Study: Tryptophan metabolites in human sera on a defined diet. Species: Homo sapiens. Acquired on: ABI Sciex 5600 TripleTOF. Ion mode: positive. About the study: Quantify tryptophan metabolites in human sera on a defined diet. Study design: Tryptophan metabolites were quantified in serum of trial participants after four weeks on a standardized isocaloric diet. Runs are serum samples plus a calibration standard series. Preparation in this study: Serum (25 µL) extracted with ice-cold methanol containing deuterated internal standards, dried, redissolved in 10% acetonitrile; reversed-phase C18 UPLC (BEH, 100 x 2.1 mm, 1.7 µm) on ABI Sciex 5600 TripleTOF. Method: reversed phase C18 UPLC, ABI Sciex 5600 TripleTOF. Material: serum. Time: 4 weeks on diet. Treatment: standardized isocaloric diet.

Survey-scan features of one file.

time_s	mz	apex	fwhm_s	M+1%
14	353.361	4.1e2	11	-
14	273.196	1.7e2	16	-
14	115.974	1.6e2	14	-
14	464.498	1.5e2	16	-
14	138.069	9.1e1	16	-
14	158.131	6.5e1	30	-
14	133.941	5.1e1	25	-
16	174.092	3.7e1	21	-
19	155.122	1.4e2	9	-
19	218.888	8.8e1	16	-
19	143.095	7.1e1	21	-
19	128.118	5.0e1	21	-
21	225.982	9.4e1	28	-
23	84.003	3.2e1	16	-
25	247.916	5.2e1	18	-
28	371.360	7.3e1	21	-
30	179.124	7.4e1	16	-
30	130.084	6.5e1	18	-
30	141.107	4.3e1	11	-
32	126.978	1.2e2	9	-
32	156.116	7.0e1	25	-
32	122.974	6.7e1	11	-
32	197.980	6.6e1	16	-
32	131.998	3.2e1	21	-
35	353.357	4.3e2	9	-
35	225.281	4.2e2	16	-
35	372.144	1.4e2	44	-
35	234.007	1.2e2	11	-
35	381.320	1.1e2	25	-
35	367.339	1.0e2	11	-
35	182.081	9.5e1	14	-
35	369.355	9.4e1	21	-
35	217.881	7.7e1	14	-
35	253.207	7.2e1	23	-
35	202.126	6.8e1	14	-
35	169.210	6.7e1	11	-
35	154.101	6.6e1	30	-
35	171.014	6.1e1	9	-
35	156.081	5.7e1	14	-
35	160.977	5.6e1	23	-
